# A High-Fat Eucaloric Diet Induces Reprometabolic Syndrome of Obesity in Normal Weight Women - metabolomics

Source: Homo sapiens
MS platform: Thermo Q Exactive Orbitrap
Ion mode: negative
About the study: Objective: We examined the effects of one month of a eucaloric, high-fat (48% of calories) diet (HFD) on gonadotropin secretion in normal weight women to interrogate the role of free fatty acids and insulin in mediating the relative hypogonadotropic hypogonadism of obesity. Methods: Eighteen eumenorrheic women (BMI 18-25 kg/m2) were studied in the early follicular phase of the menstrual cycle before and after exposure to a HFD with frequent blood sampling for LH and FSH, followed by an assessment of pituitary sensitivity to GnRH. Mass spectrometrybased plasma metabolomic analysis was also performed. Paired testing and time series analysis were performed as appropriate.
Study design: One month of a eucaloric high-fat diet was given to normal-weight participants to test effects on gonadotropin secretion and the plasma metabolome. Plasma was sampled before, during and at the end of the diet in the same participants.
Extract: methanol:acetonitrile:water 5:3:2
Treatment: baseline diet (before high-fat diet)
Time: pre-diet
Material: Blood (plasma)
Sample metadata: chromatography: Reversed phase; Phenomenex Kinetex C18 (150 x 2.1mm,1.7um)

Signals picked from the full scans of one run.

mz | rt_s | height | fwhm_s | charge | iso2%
318.015 | 36 | 7.3e4 | 2 | - | -
151.006 | 36 | 7.0e4 | 2 | - | -
189.003 | 36 | 6.9e4 | 2 | - | -
127.039 | 36 | 6.1e4 | 9 | - | -
245.114 | 36 | 5.6e4 | 1 | - | -
66.008 | 36 | 5.5e4 | 1 | - | -
76.003 | 36 | 4.3e4 | 5 | - | -
120.019 | 36 | 4.2e4 | 5 | - | -
178.061 | 36 | 3.1e4 | 4 | - | -
181.050 | 36 | 2.5e5 | 1 | - | -
323.964 | 36 | 1.1e5 | 2 | - | -
176.983 | 36 | 6.0e4 | 1 | - | -
172.957 | 37 | 3.5e5 | 2 | - | -
194.905 | 37 | 1.7e5 | 3 | - | -
260.999 | 37 | 1.5e5 | 1 | - | -
150.022 | 37 | 9.0e4 | 1 | - | -
100.984 | 37 | 6.7e4 | 1 | - | -
244.998 | 37 | 6.3e4 | 2 | - | -
84.989 | 37 | 5.2e4 | 2 | - | -
154.946 | 37 | 4.3e4 | 2 | - | -
173.957 | 37 | 3.3e4 | 1 | - | -
235.097 | 37 | 1.5e5 | 1 | - | -
383.967 | 37 | 1.3e5 | 5 | - | -
190.099 | 37 | 6.4e4 | 1 | - | -
526.014 | 37 | 4.0e4 | 1 | - | -
121.028 | 38 | 3.7e5 | 6 | 1 | -
411.004 | 38 | 1.3e5 | 1 | - | -
181.965 | 38 | 1.1e5 | 1 | - | -
203.020 | 38 | 2.8e5 | 2 | - | -
243.039 | 38 | 1.7e5 | 2 | - | -
292.059 | 38 | 1.2e5 | 1 | - | -
205.017 | 38 | 9.8e4 | 2 | - | -
79.956 | 38 | 8.1e4 | 2 | - | -
249.021 | 38 | 6.7e4 | 2 | - | -
274.141 | 38 | 5.7e4 | 3 | - | -
213.049 | 38 | 1.1e5 | 3 | - | -
265.021 | 38 | 7.9e4 | 2 | - | -
125.006 | 38 | 5.0e4 | 2 | - | -
415.161 | 38 | 4.1e4 | 3 | - | -
430.063 | 38 | 4.1e4 | 2 | - | -
375.038 | 38 | 3.1e4 | 1 | - | -
95.012 | 39 | 3.8e5 | 2 | - | -
213.017 | 39 | 3.8e5 | 2 | - | -
269.088 | 39 | 3.5e5 | 2 | - | -
125.023 | 39 | 3.4e5 | 2 | - | -
146.058 | 39 | 3.3e5 | 2 | - | -
167.043 | 39 | 3.1e5 | 4 | - | -
310.115 | 39 | 3.0e5 | 2 | - | -
193.035 | 39 | 2.8e5 | 2 | - | -
411.130 | 39 | 2.3e5 | 2 | - | -
120.011 | 39 | 2.2e5 | 4 | - | -
247.023 | 39 | 2.0e5 | 2 | - | -
99.007 | 39 | 2.0e5 | 1 | - | -
237.061 | 39 | 1.9e5 | 2 | - | -
141.018 | 39 | 1.8e5 | 2 | - | -
299.098 | 39 | 1.7e5 | 2 | - | -
167.082 | 39 | 1.4e5 | 1 | - | -
241.999 | 39 | 1.4e5 | 7 | - | -
147.029 | 39 | 1.3e5 | 2 | - | -
300.076 | 39 | 1.3e5 | 2 | - | -
222.062 | 39 | 1.2e5 | 2 | - | -
271.068 | 39 | 1.2e5 | 2 | - | -
97.028 | 39 | 1.0e5 | 2 | - | -
347.108 | 39 | 1.0e5 | 2 | - | -
355.136 | 39 | 9.9e4 | 2 | - | -
132.065 | 39 | 9.9e4 | 2 | - | -
159.077 | 39 | 9.8e4 | 2 | - | -
115.002 | 39 | 8.9e4 | 2 | - | -
99.044 | 39 | 8.9e4 | 2 | - | -
461.086 | 39 | 8.5e4 | 2 | - | -
434.107 | 39 | 8.3e4 | 1 | - | -
107.034 | 39 | 8.1e4 | 2 | - | -
296.099 | 39 | 8.0e4 | 2 | - | -
342.140 | 39 | 7.0e4 | 1 | - | -
344.075 | 39 | 6.8e4 | 2 | - | -
205.061 | 39 | 6.7e4 | 2 | - | -
296.992 | 39 | 6.7e4 | 2 | - | -
287.086 | 39 | 6.6e4 | 2 | - | -
275.018 | 39 | 6.5e4 | 2 | - | -
320.158 | 39 | 6.2e4 | 1 | - | -
255.072 | 39 | 5.8e4 | 2 | - | -
156.027 | 39 | 5.6e4 | 2 | - | -
272.066 | 39 | 5.4e4 | 2 | - | -
144.029 | 39 | 5.3e4 | 4 | - | -
182.986 | 39 | 5.2e4 | 2 | - | -
395.096 | 39 | 5.2e4 | 1 | - | -
443.592 | 39 | 4.7e4 | 1 | - | -
170.043 | 39 | 4.4e4 | 1 | - | -
312.130 | 39 | 4.4e4 | 1 | - | -
230.992 | 39 | 4.2e4 | 3 | - | -
210.065 | 39 | 4.0e4 | 1 | - | -
253.057 | 39 | 3.9e4 | 2 | - | -
206.010 | 39 | 3.8e4 | 2 | - | -
147.040 | 39 | 3.4e4 | 3 | - | -
81.033 | 39 | 3.4e4 | 2 | - | -
200.997 | 39 | 3.3e4 | 2 | - | -
284.980 | 39 | 3.1e4 | 3 | - | -
307.115 | 39 | 3.1e5 | 2 | - | -
357.104 | 39 | 1.9e5 | 2 | - | -
226.057 | 39 | 1.1e5 | 2 | - | -
